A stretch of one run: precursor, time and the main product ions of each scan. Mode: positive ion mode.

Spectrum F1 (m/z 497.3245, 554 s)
410.2305 999
479.3116 922
437.4149 226
480.4110 220
467.3179 204
439.3286 186
409.3157 119
423.3585 117
365.3964 115
488.7985 112
451.3280 87
469.3222 77
465.3235 70
399.2791 68
305.3122 59
291.2796 57
253.2491 55
460.9882 55
321.1298 54
441.2747 53
267.1259 52
315.3545 51

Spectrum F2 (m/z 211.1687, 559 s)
211.1689 999
165.1635 172
109.1009 161
127.0751 126
95.0851 95
123.0802 89
123.1166 84
141.0908 79
97.1007 48
137.0960 47
109.0645 35
155.1063 33
151.1115 32
193.1584 27
113.0594 22
111.1164 15
193.1220 13
95.0489 11
119.0488 11
137.1322 10
175.1476 9
151.1474 9

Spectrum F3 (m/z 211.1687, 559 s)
165.1809 999
193.1694 427
123.1157 200
127.1153 169
141.1143 158
155.0728 150
97.1049 133
137.1000 109
151.1409 69
95.1306 64
111.0907 62
175.1859 55
147.1089 43
98.9811 34
169.2156 33
153.1568 29

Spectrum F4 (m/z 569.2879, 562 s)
325.1764 999
285.1405 951
135.0289 521
327.1857 400
560.2737 399
265.1275 308
551.4437 155
283.1715 125
560.9683 120
552.3720 113
173.0914 91
457.1727 91
159.0858 87
486.2825 86
509.3413 66
475.2395 54
539.2723 48
497.2172 44
485.3898 44
326.2313 42
511.4603 41
191.1673 39

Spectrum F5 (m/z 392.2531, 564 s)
308.1961 999
374.2430 403
392.2535 206
207.1125 56
224.1390 29

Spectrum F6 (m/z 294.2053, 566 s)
277.1822 999
221.1436 879
238.1411 30
258.1975 23

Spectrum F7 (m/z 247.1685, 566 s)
247.1688 999
177.0908 263
191.1064 255
229.1584 152
149.0595 85
201.1271 71
135.0803 68
163.1117 67
149.0959 53
163.0751 39
189.1273 36
175.1116 36
173.0958 35
125.0959 35
203.1428 33
187.1116 30
219.1378 25
159.0801 22
147.0803 22
219.1741 20
161.0960 19
205.1221 16

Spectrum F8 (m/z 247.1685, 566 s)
229.1863 999
191.1331 807
177.1416 461
189.1586 168
149.0970 149
219.1465 122
135.1086 100
203.2166 89
201.1789 76
125.0876 72
163.1948 69
175.2024 64
173.2148 41
151.0770 39
205.1477 36
230.1720 23

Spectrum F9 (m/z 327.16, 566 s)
205.0856 999
149.0595 514
309.1480 443
177.0544 115
121.0281 51
281.1169 38
177.0907 32
298.1194 20

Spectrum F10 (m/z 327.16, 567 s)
205.0958 999
309.1913 544
149.0722 471
251.0127 33
291.2400 28
281.2491 23

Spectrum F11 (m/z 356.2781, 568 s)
227.1288 999
339.2860 670
320.3876 46
300.2482 38
321.2886 34
234.0983 28

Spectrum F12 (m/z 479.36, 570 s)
423.1325 999
392.2537 594
193.0621 410
163.0516 228
179.0465 217
308.1966 195
374.2439 142
447.1677 106
161.0358 78
369.1819 71
367.0708 51
102.1273 37
273.0283 29
391.1064 28
245.0918 23
165.0679 22

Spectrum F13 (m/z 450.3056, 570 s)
392.2385 999
432.3329 118
433.2950 65
405.2737 64
431.3571 31
394.2079 27
415.3764 26

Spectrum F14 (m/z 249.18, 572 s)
231.2136 999
179.0962 274
193.1299 153
175.1664 134
163.1499 103
149.1388 95
135.1265 94
191.1500 88
203.2097 87
109.1039 85
161.1403 83
221.2379 78
127.0693 68
189.2230 65
165.1216 61
151.1937 61
205.1937 36
213.2298 35

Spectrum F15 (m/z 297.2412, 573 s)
279.2108 999
99.1040 155
140.1244 125
251.1798 105
261.2235 99
175.0762 88
233.2097 88
155.1228 81
165.1358 38
123.1198 35
280.2075 33
243.2397 23

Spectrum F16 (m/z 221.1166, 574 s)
221.1169 999
165.0543 200
193.1219 130
179.1063 76
137.0595 60
151.0751 39
175.1114 37
165.0908 35
203.1429 34
147.0802 31
161.0960 17
151.1114 17
135.0801 14
133.0644 13
203.1064 11
125.0595 10
133.1008 9
149.0595 8
149.0958 7
119.0484 7
107.0483 7
99.0802 6

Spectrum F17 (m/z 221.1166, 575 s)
165.0576 999
203.1043 610
193.1020 209
163.1265 91
179.2155 71
151.0713 47
147.0927 45
133.0511 43
149.1429 42
137.1157 41
119.1534 31
99.0741 28
123.1450 26
177.1552 22
135.1752 20

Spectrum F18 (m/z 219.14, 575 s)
201.1576 999
149.1691 480
163.1278 422
135.0339 357
191.1798 247
177.2065 229
161.2027 181
175.2136 141
173.2042 131
145.1259 123
123.1256 96
97.1352 66
137.1731 52
119.1579 44
202.2549 36
219.1405 35
147.1718 32
136.0994 29
111.1284 26
131.0983 21
177.9574 21

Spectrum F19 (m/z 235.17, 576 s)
217.1498 999
165.1202 624
179.1403 447
151.0919 352
97.1207 254
135.1088 245
193.1509 175
207.1920 173
113.0772 159
83.1127 158
189.1690 158
175.1317 140
137.0879 137
161.1360 112
111.1444 93
177.1320 92
149.1517 84
69.0803 76
123.1550 65
167.1728 56
163.2048 55
147.0810 48

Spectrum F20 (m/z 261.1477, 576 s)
215.1428 999
261.1479 916
243.1377 856
187.1116 204
149.0595 167
201.1271 141
173.0958 105
191.1064 105
177.0907 103
135.0803 89
159.0802 84
189.0907 82
233.1171 75
139.0753 69
205.1221 67
149.0959 65
233.1524 55
205.0857 55
243.1738 54
175.1115 46
93.0694 44
215.1049 44

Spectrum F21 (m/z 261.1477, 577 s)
243.1456 999
215.1110 276
191.0982 201
233.1537 102
205.1096 94
139.0427 79
149.1030 77
177.1510 70
203.1736 63
201.1842 61
219.1445 61
187.1124 50
217.1389 48
175.1640 46
135.1489 32
189.1215 30
163.1275 27
159.1334 21
243.9396 21

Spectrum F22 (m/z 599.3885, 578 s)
298.1675 999
216.0776 870
467.2978 732
385.2459 545
599.3843 370
184.1482 356
416.3190 341
302.1844 332
499.2336 298
582.3268 124
581.2866 100
541.3794 81
166.1556 56
468.2955 55
299.2126 50
159.1021 47
590.6660 41
539.3560 40
202.1387 40
554.2999 38
386.2078 37
459.3278 35

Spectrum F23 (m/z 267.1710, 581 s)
211.1100 999
155.0656 183
249.2367 163
99.0498 89
231.2410 59
209.2388 44
225.1648 21

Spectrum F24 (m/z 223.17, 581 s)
223.1688 999
153.0908 27
139.0752 24
167.1066 17
152.0840 6

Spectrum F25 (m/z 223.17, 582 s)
205.1548 999
167.1163 212
165.1829 177
139.0737 127
177.1602 123
147.1498 122
149.0911 112
153.0947 107
194.9939 102
123.1047 77
187.1599 76
163.1293 74
109.0465 74
121.1524 63
179.2063 52
137.1665 42
207.1383 41
181.2158 35
135.1797 30
95.0793 27
71.0629 23

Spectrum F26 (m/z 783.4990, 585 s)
392.2442 999
765.4894 128
374.2978 112
766.5623 111
391.3024 104
397.2727 59
409.2579 41
725.3925 38
469.1221 34
390.3190 26
753.1487 25
747.6080 24
308.1298 24
751.5806 22

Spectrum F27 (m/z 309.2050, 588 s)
253.1852 999
221.1531 692
277.1744 507
291.2587 364
263.2616 88
115.0673 81
208.1680 65
273.2724 61
193.2318 41
225.1704 41
231.1673 38
207.1222 37
251.2149 31
281.2118 29
239.1437 24
199.2351 24
235.2779 23
259.2388 22

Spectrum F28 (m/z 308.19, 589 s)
207.1124 999
224.1389 631
290.1858 69
102.0908 61
291.1697 41
225.1226 37

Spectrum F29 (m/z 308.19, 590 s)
207.1377 999
224.1642 505
291.1949 243
290.2609 190
225.1437 104

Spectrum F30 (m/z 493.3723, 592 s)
102.1273 999

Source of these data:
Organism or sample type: Homo sapiens
Mass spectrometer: LTQ Orbitrap Velos
Material: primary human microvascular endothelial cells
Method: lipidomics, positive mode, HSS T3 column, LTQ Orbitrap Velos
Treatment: icMERS-CoV infection
Time: 36 h
Extract: MPLEx chloroform phase (lipids)
Study: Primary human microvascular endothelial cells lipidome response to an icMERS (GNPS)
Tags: omics, lipidomics, MERS-CoV
Accession: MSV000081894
